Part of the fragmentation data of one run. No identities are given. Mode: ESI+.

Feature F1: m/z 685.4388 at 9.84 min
mass: 81.0314 117.0890 233.1715 247.8243 248.1647 286.8564 309.2804 322.9259 353.2533 409.2670 415.2689 446.2764 461.3040 484.3530 517.1836 520.4468 527.1755 563.3748 625.4246 668.5068 680.4772 682.4843 682.5133 682.7893 683.4821 683.5544 685.4387
Intensity: 1572 1204 1907 1137 1639 936 1572 903 1171 1940 936 936 936 903 970 936 1103 1371 1037 936 936 1772 1672 1405 2341 1438 9999

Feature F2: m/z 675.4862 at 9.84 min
mass: 99.0776 108.0853 117.0911 133.0898 175.1293 177.1251 186.1268 233.1706 249.1958 266.1836 267.8477 279.0161 287.1857 300.9464 307.1592 318.7096 325.2131 385.3065 430.2826 503.3172 505.3580 554.8688 672.7805 673.3995 673.4572 673.5061 673.8155 675.4809
Intensity: 608 841 537 483 912 554 590 698 501 483 680 626 608 483 519 644 590 626 483 734 590 680 572 590 608 662 626 9999

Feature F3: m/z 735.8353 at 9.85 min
mass: 87.0456 101.0594 108.0845 161.0155 195.1505 207.0007 244.1605 251.8153 269.1367 273.6954 293.7403 339.1383 339.8931 367.2892 373.2724 445.2703 547.8507 583.3632 601.4307 620.4205 625.4187 640.9169 681.2040 685.2384 699.0477 720.8099 732.1476 733.0118 733.5176 733.5815 734.0105 735.8398
Intensity: 678 530 635 742 593 593 763 593 784 572 720 614 572 635 572 635 551 657 678 826 742 720 720 530 911 868 551 868 3071 1144 1949 9999

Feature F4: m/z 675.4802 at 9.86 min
mass: 81.0352 108.0986 157.1219 175.1360 187.0116 195.8007 225.1676 233.1828 249.1114 257.1538 279.2000 313.2362 317.8899 319.1088 329.2267 349.1867 359.2365 414.3861 429.2812 468.3171 476.7935 538.9920 547.2188 554.3694 584.2050 594.4274 654.5518 663.4437 672.3145 672.4503 672.5270 673.5118 673.5684 673.6133 673.9405 675.4832
Intensity: 727 1051 1024 1240 701 809 916 782 997 1051 835 701 835 755 944 727 674 755 809 862 809 782 755 674 782 1024 809 701 727 1564 944 1564 727 701 1186 9999

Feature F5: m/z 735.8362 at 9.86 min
mass: 108.0920 117.0873 137.1031 237.1111 243.2034 264.2039 268.1740 272.2340 273.1760 290.7481 291.2099 293.7200 296.8789 339.2476 379.2428 416.9354 419.2611 454.7657 489.3258 525.3495 545.3828 570.8354 571.2269 639.0994 653.4674 692.9236 696.4619 709.7750 732.1759 732.5182 732.8596 733.0341 733.5075 733.7390 734.1786 735.8332
Intensity: 806 1336 899 806 783 1198 714 760 1291 714 714 760 991 645 714 829 760 1060 668 760 691 714 714 645 645 645 829 852 714 738 668 852 2557 645 899 9999

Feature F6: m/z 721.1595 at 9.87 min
mass: 111.0177 173.1007 305.8722 322.2598 334.2216 373.1566 383.1020 413.0774 439.2061 467.3371 495.2698 545.5522 587.4633 663.4506 664.4771 685.4398 686.7911 690.0011 692.2109 701.4591 713.3273 717.4882 717.5453 717.9872 718.2261 718.4941 718.5339 718.6301 719.4903 721.1658
Intensity: 1189 1329 944 1189 1119 944 1363 979 1504 1049 944 1084 1189 1504 1294 6887 1259 944 1434 979 1014 1329 1014 1224 1329 1434 1154 1014 2238 9999

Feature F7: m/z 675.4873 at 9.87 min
mass: 81.0344 101.0602 117.0964 146.9408 155.1057 177.1340 224.1700 256.0574 267.1756 301.0047 335.9775 337.1299 353.2604 379.2979 399.2775 460.4364 461.3209 467.3094 492.8634 496.8242 503.2657 503.3307 506.3168 589.8482 612.4205 618.7573 637.9081 673.4708 673.5206 673.9643 675.4797
Intensity: 875 532 635 429 480 532 429 446 549 429 463 549 446 703 514 703 789 549 463 566 566 480 669 429 446 549 532 737 892 652 9999

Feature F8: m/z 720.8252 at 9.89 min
mass: 99.0829 117.0960 143.1081 196.1379 220.0685 281.8686 327.0709 330.2235 331.2169 339.8802 340.2261 377.0970 395.1783 522.7104 548.3448 551.3209 607.3928 634.9897 663.4526 664.4553 667.4543 671.5400 685.4300 689.7795 717.4181 717.5059 717.5523 717.8113 718.2254 718.4989 718.6453 719.1766 720.8228
Intensity: 1603 1089 961 961 929 994 2403 1218 1122 1058 1089 1089 929 1218 1058 1506 2500 929 1955 1410 1666 1122 4743 1025 929 2372 1089 1410 1378 929 1250 1763 9999

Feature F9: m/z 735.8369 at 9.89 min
mass: 99.0763 234.8297 247.8221 257.8331 295.1994 337.2479 357.2271 364.2560 378.9184 389.2565 399.2663 408.7607 438.2948 477.2951 499.2427 555.1775 630.1282 653.4614 667.4484 680.4648 684.9630 686.7900 688.9807 732.0211 732.1573 732.5075 732.7454 733.5275 733.6362 733.9825 734.1956 735.8260
Intensity: 779 879 904 930 904 754 854 829 829 754 628 653 1156 703 678 754 1005 854 904 729 779 1584 804 854 754 1080 1055 1608 955 754 1130 9999

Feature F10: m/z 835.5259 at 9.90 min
mass: 101.0682 155.0662 173.0784 184.8943 221.1189 350.2064 384.8220 428.3109 444.8205 453.1247 613.4644 648.9155 666.4733 673.0458 681.4176 687.4835 709.4694 750.0117 755.3696 761.5410 794.3495 800.7537 805.4798 825.0294 831.6669 831.8858 832.5483 832.6569 832.7228 833.2332 833.6425 833.8908
Intensity: 1205 847 9999 1694 1075 912 1042 1400 847 847 1075 847 879 945 1108 1042 879 782 879 879 749 912 814 1205 1271 2019 1075 1466 1726 2182 2378 977

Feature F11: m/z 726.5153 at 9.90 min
mass: 117.9571 439.2084 495.2667 663.4366 663.4720 664.4557 685.4342 686.4392 687.4432 704.4517 726.5191
Intensity: 210 351 308 449 295 556 9999 4614 847 252 1210

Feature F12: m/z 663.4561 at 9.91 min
mass: 99.1185 141.1661 147.1173 166.1286 189.0049 249.1910 251.0463 251.9684 306.1996 327.0785 327.1189 352.2505 357.2333 377.2267 383.1365 384.1841 408.7941 439.2026 440.2066 483.8018 495.2648 495.7955 496.2675 498.3799 500.9558 511.8315 551.3324 552.3403 607.3539 607.3973 628.4413 660.4606 660.8261 660.9546 661.9421 663.4584
Intensity: 712 1424 1108 712 738 1477 660 712 871 3034 738 765 686 660 1372 897 818 3798 976 712 6938 660 1531 923 818 660 5961 2031 712 2137 1055 1003 871 1345 844 9999

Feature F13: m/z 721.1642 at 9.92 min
mass: 81.0329 175.1345 215.1676 274.1724 296.2655 302.7050 353.2690 383.0312 425.3202 436.9749 439.2126 475.2907 478.5664 495.2720 496.2746 519.0068 549.3555 551.3135 607.3990 663.4585 664.4652 685.4345 686.4327 717.5339 717.7144 718.5039 719.2839 719.4170 719.5063 721.1616
Intensity: 630 473 543 560 490 508 753 560 543 490 2417 613 595 2259 525 490 840 1418 1838 4482 1330 8564 2119 578 595 1418 508 1016 578 9999

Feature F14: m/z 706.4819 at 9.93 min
mass: 179.1085 191.1337 203.0877 277.0987 295.1499 311.0740 312.2958 378.2484 423.2593 430.2742 495.2747 552.3458 663.4445 663.6385 664.4479 680.4617 686.7999 702.9872 703.4976 703.9767 704.4588 704.4999 704.8405 706.4806
Intensity: 1021 1162 880 1091 915 986 915 1197 845 986 1197 1759 1021 880 1162 880 2464 951 7464 2429 951 2639 1408 9999

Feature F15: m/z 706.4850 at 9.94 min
mass: 101.0942 108.0855 135.0017 166.1275 179.1160 203.0534 215.1502 251.0931 273.1832 302.7096 305.8696 342.2205 355.1378 363.9142 475.0280 481.7687 503.3225 517.9718 663.4440 679.4645 703.2162 703.4954 703.5649 703.9934 704.5093 704.8253 706.4846
Intensity: 976 1091 1006 891 919 1207 1637 1006 1580 862 919 1091 1091 1006 891 948 919 1034 919 1006 862 2126 976 2470 5458 919 9999

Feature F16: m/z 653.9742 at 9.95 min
mass: 131.0827 157.1166 181.1943 199.2236 263.1053 268.2006 269.0008 318.9900 348.0174 353.1838 354.9889 368.3221 432.3083 435.0637 481.7901 566.3461 569.0149 577.3497 622.0114 638.7612 648.5484 650.4176 650.9819 651.4357 651.4786 651.5394 651.7072 652.3651 652.4613 653.9740
Intensity: 748 776 833 833 862 833 776 862 661 1035 891 949 805 748 833 1035 719 862 805 690 949 949 776 1438 1379 1179 1121 1064 7561 9999

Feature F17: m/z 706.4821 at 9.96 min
mass: 157.1174 175.1301 190.8883 230.1573 285.8576 305.8748 311.8896 371.2325 374.2248 387.2030 390.3284 439.2059 440.1979 447.2975 455.2294 458.8171 462.3205 495.2701 511.3146 524.3511 625.4835 663.6882 663.7482 700.2744 702.4807 703.2255 703.4910 703.5705 703.6494 703.9996 704.5043 706.4802
Intensity: 1134 483 706 558 558 632 651 483 502 576 520 539 836 520 613 483 558 539 502 725 632 688 483 613 576 651 855 706 539 1487 2658 9999

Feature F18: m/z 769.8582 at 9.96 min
mass: 141.1577 231.1111 263.1770 265.2055 267.1233 288.2610 292.3338 311.1438 313.1991 339.9048 377.2721 411.2994 446.2661 489.3727 518.3459 539.9979 576.3816 599.6086 607.0168 637.5863 654.4629 687.4702 691.2368 706.1711 721.1803 733.7499 755.5213 755.6960 761.4836 766.5102 767.5225 767.8138 767.8912 768.2068 769.8577
Intensity: 1448 987 822 855 921 789 1349 987 1283 855 888 855 888 1184 789 822 1151 1086 789 789 789 822 954 1151 1086 789 987 921 822 855 1448 954 757 1974 9999

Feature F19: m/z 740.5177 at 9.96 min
mass: 115.9666 166.1293 167.1142 187.0406 253.1037 287.2085 312.3035 333.1591 344.2145 351.2346 359.1151 507.3373 574.3766 583.2684 587.4706 599.4092 637.3123 702.4895 720.8292 727.9836 728.7365 736.8352 737.1877 737.5162 737.5995 737.8522 738.5248 739.0151 740.5159
Intensity: 732 676 1070 676 648 1324 929 648 732 1099 676 1042 732 648 788 788 732 676 1465 788 676 1127 760 760 704 929 1127 788 9999

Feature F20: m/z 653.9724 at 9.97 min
mass: 85.0965 117.0919 141.1646 147.0942 151.0712 166.1196 217.0868 234.1728 249.8259 283.1816 305.9260 318.6978 335.0675 343.2180 355.2531 366.0130 367.2171 423.9255 431.2900 460.3001 489.0320 496.3402 532.9581 595.0578 642.9819 646.0185 650.5823 650.9385 651.4548 651.5622 652.1039 652.2947 652.4677 653.9736
Intensity: 395 366 791 395 366 483 337 322 483 469 381 527 527 410 351 425 425 483 366 337 498 381 483 425 600 366 454 381 1186 717 337 351 3530 9999

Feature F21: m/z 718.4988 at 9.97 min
mass: 115.0776 135.1159 192.0747 208.1370 215.1467 242.1852 244.1342 281.8512 302.2082 339.8994 363.9209 373.7400 381.1791 389.2537 495.2729 551.3185 575.3905 607.4027 663.4504 692.8481 696.5070 710.4447 714.8563 715.4791 715.5964 715.6425 715.9674 716.1613 716.3679 716.4869 716.5452 718.5026
Intensity: 1277 1277 1191 1234 1404 1277 1362 1362 1149 1701 1362 1362 1489 1701 2170 1915 1362 1660 1830 1744 1319 1319 1617 1319 1234 1701 1191 3659 1234 1660 2085 9999

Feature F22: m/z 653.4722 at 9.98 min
mass: 137.0574 141.1627 164.9553 197.1471 223.7816 251.0121 258.2336 276.8803 285.7213 290.9392 298.9918 317.0434 320.2234 339.8940 377.2191 457.3884 463.1789 489.8468 526.3118 554.8621 589.3968 631.0578 632.4423 637.4633 638.1705 650.4734 650.9935 651.4342 653.4694
Intensity: 267 331 352 278 331 246 278 342 320 246 363 246 288 256 310 246 395 331 342 331 288 256 256 438 278 695 417 769 9999

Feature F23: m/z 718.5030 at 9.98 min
mass: 103.0752 159.1268 227.8170 248.0563 255.9350 267.1735 268.9937 331.1909 390.3104 397.4306 405.2423 405.3989 467.3095 490.3252 496.2724 551.3226 554.3351 607.4067 625.4517 663.4577 677.4434 688.3533 715.4678 715.5076 716.0059 716.5014 716.8275 718.4993
Intensity: 1835 1538 2130 2071 2190 1893 1835 2425 1538 1598 1775 1716 2012 1538 1656 2425 1538 1538 1716 2602 1775 2780 1775 1656 2012 1953 4733 9999

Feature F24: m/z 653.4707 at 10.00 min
mass: 87.0466 117.0931 157.1164 170.8759 206.1419 216.1215 241.1436 273.1844 319.9058 326.7152 350.2758 355.2939 395.1837 422.3158 460.9497 496.3134 534.9638 572.3697 601.0453 629.4224 650.4501 651.1924 651.4796 651.6867 653.4709
Intensity: 284 445 246 265 294 322 294 265 360 379 360 303 379 275 294 275 284 246 265 265 246 341 483 256 9999

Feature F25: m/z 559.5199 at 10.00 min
mass: 96.0600 101.0710 173.0926 193.0847 219.0997 221.0831 223.0935 225.8814 229.0099 265.2189 281.2996 293.0536 309.0549 315.7516 335.2002 360.9763 385.1472 396.1977 398.2256 455.0829 500.9989 556.2466 556.3467 557.4191 557.9985 559.5190
Intensity: 528 503 503 929 603 402 829 1080 578 452 427 427 553 402 477 578 503 477 704 879 402 754 452 754 402 9999

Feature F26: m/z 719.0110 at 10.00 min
mass: 144.0726 155.0737 166.1266 172.1366 175.1295 233.1758 253.8922 302.2015 306.2254 369.2649 383.1389 389.1839 495.2493 495.2822 512.8255 554.3542 609.0687 663.4497 664.4432 672.7681 673.7782 699.1082 715.8088 716.1353 716.4670 716.5245 716.9948 717.2984 717.5057 719.0023
Intensity: 2397 2329 2191 2670 2945 2054 1917 2876 2259 2191 3218 1986 2739 2397 2191 2329 1917 2945 2601 2054 2054 2806 3354 2465 3082 4657 2123 3149 3354 9999

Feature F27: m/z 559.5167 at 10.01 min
mass: 117.9623 124.0855 194.0714 198.1141 225.0419 237.1208 255.1290 256.9557 267.1417 269.2279 277.2188 286.2801 308.8183 317.1677 326.2789 337.2262 392.1682 393.3085 393.3431 395.1986 407.2126 421.2158 437.2142 444.2272 494.9807 502.5847 509.9818 514.0143 542.0722 554.0327 557.4977 559.5165
Intensity: 482 375 357 339 339 518 339 286 286 393 303 393 321 536 428 375 643 286 375 464 339 286 303 303 303 375 321 500 428 303 446 9999

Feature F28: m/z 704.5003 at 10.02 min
mass: 175.1388 235.1612 245.2269 253.8443 302.2050 305.1162 325.2181 332.7287 333.1885 389.2516 440.2092 495.2660 530.8768 533.4318 551.3422 607.3885 663.4454 664.4560 666.7009 679.4724 688.4733 690.8508 701.4045 701.4939 702.1556 702.8109 704.5052
Intensity: 1312 1428 1081 1428 1197 1081 1004 1197 1158 1351 1235 1506 1235 1004 1428 1081 1776 1004 1120 1351 1544 1081 1081 1467 1120 1120 9999

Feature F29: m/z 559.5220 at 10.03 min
mass: 80.9423 97.0678 101.0697 123.0376 125.0571 175.1277 181.0953 197.0735 203.0492 209.0182 216.0909 217.1094 267.1527 295.1504 295.1809 299.8683 307.1541 307.2406 342.1683 347.1259 353.9789 359.0990 359.2400 361.0045 375.2274 410.9444 495.0620 511.0290 535.0524 556.3844 557.2404 557.2903 557.3666 557.4347 557.5734 559.5178
Intensity: 308 337 850 308 410 396 366 337 337 279 264 352 293 249 308 484 454 396 454 323 279 279 323 396 279 425 366 264 366 293 645 279 410 586 308 9999

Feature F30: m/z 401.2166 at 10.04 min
mass: 79.0529 91.9386 119.0867 147.1141 149.9882 191.1431 191.8972 226.9142 237.9879 245.9377 268.8047 270.9170 274.9359 279.0919 280.0842 312.2783 313.9594 325.1473 333.9332 345.1727 345.6568 352.6768 353.1885 353.6704 354.7010 355.1770 358.9425 373.2005 375.1628 378.0059 381.9842 390.2001 390.7169 391.7043 399.3076 401.2176
Intensity: 824 742 632 1208 769 549 604 577 604 632 851 659 577 961 577 632 604 1648 769 1099 742 2225 1566 1456 961 604 769 714 687 577 632 796 742 577 9999 1071

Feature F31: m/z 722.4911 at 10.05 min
mass: 327.0755 383.1403 439.2013 495.2683 496.2679 551.3312 552.3315 607.3864 608.3936 663.4530 664.4509 685.4362 686.4410 687.4485 718.4965 719.0076 720.8204
Intensity: 389 340 958 923 221 809 324 633 332 1477 546 9999 3591 305 271 462 1138

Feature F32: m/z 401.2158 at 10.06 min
mass: 101.0600 115.9638 120.9506 137.0565 143.9686 177.0394 182.0260 187.0705 197.9754 208.0522 217.1006 221.0121 242.8313 245.9374 246.1310 264.0411 278.0784 279.0959 282.3164 285.9351 291.0788 338.3318 342.0073 342.1230 343.9844 352.6784 353.1873 353.6719 366.0311 374.9247 377.0090 384.2795 391.2050 399.2079 399.2710 399.3099
Intensity: 405 355 405 524 456 338 287 405 372 574 321 422 287 608 574 355 338 270 287 304 456 405 287 490 304 1554 1537 794 304 355 507 270 558 507 777 9999

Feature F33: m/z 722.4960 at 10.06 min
mass: 327.0800 363.1796 383.1415 439.2052 495.2625 496.2664 551.3317 607.3927 608.3907 663.4529 664.4066 664.4602 685.4346 686.4366 687.4347 719.0048 719.4991 720.8277
Intensity: 217 220 303 579 576 373 806 386 551 1534 205 662 9999 2472 309 753 236 827

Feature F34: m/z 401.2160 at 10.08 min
mass: 104.9915 115.9664 133.9735 210.0322 234.0343 267.1190 280.0740 311.3074 324.9869 326.9931 327.1377 340.9991 352.6752 353.1813 353.6766 354.1809 354.6822 356.9943 357.9922 359.9802 360.1934 367.0094 368.0005 368.9916 376.9956 378.0006 378.2272 378.9950 379.2752 386.9972 388.0060 389.7054 390.2221 391.7096 399.2262 399.3073
Intensity: 493 438 347 328 365 328 420 420 328 566 347 712 4306 2481 1496 657 1423 420 1131 839 602 1150 2553 365 328 2135 748 511 347 1022 584 584 857 456 1167 9999

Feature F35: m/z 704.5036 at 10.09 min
mass: 166.1288 256.2160 261.1209 273.1595 278.1725 305.8763 328.0909 329.8743 357.1427 360.2473 383.1399 395.2313 439.1996 439.3004 490.3271 491.6841 495.2695 497.3407 551.3379 611.0029 650.7090 663.4539 679.4943 686.8674 700.8587 701.4269 701.4700 702.4130 702.5225 704.5040
Intensity: 889 833 861 861 1028 1083 750 917 861 944 1194 889 1083 833 833 833 750 750 1722 1055 889 778 861 833 1083 944 1389 972 861 9999

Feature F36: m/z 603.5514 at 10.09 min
mass: 115.9633 195.1026 198.9925 221.1045 263.1682 265.1324 269.9936 281.2963 294.1818 297.3131 317.0275 324.3155 329.1854 337.1781 351.3306 359.0169 381.1866 412.9522 436.9559 437.0039 437.2776 438.2232 467.2097 476.9874 505.3606 523.0101 531.0010 600.5325 601.4365 601.4758 601.5186 601.9113 603.5438
Intensity: 513 489 685 562 416 489 880 538 464 489 538 611 440 489 513 440 464 831 391 416 660 391 464 464 489 611 660 391 1076 1321 856 440 9999

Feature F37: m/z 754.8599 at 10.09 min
mass: 90.9763 184.9799 203.0219 224.9039 235.1580 302.2067 320.8727 325.3358 371.2423 380.2417 399.2833 423.2659 440.9468 511.2949 531.1135 646.4472 685.4352 686.4409 692.4176 698.9876 719.4633 741.0231 750.9685 751.1645 751.5050 752.5880 753.0389 753.1945 753.2463
Intensity: 4153 3999 5385 4463 5846 3999 4617 4463 3692 4463 5078 4617 4463 5846 4924 3538 8619 3845 5385 4153 3845 3845 5846 4617 9077 3692 5539 9999 9692

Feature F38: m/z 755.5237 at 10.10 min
mass: 90.0723 117.0953 166.1326 192.1118 208.1499 266.1806 337.2381 351.2422 429.0119 444.2854 491.3359 629.1409 663.4491 685.4335 693.4408 711.4548 720.9866 731.4963 748.5036 752.5074 752.8417 753.2032 753.5339 753.9969 755.5296
Intensity: 819 935 935 789 1228 789 1052 935 935 1140 1169 819 1052 2397 848 1169 1432 819 819 965 848 1461 3275 1024 9999

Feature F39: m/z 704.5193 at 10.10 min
mass: 161.0287 213.1114 266.1737 282.2757 318.9497 322.2012 335.2372 369.2168 380.7544 383.1453 388.7376 495.2589 505.3557 531.3428 533.4374 538.1177 551.3390 561.3650 661.4075 662.8748 663.7394 674.5523 679.4548 700.4759 700.5926 700.9534 701.2142 701.3406 701.3866 701.4764 702.0305 702.4321 702.5024
Intensity: 4847 4547 4395 4243 5456 6060 5456 4243 3939 8337 5152 5456 4547 4243 4091 4243 4699 3939 4091 4395 4091 5152 5304 4847 5908 4547 4395 3939 4847 9999 5760 4547 4699

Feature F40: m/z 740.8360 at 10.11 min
mass: 83.0605 166.1266 167.1155 181.0552 215.1435 216.9196 234.1798 247.8324 253.1137 324.8788 397.9434 470.3947 533.8476 547.3773 558.3958 559.5167 570.4398 625.4662 685.4324 686.4525 686.8061 689.0255 696.9945 699.4698 706.2693 710.9728 737.2402 737.5040 737.8477 738.4443 738.5200 738.8434 739.2397 740.8409
Intensity: 1785 2428 1785 2286 2142 2500 1715 2500 1929 2286 1857 1715 1929 1785 3001 1785 2000 2072 4358 1857 1715 2286 2572 1715 1785 1857 2715 2072 1785 2358 3430 2286 2785 9999
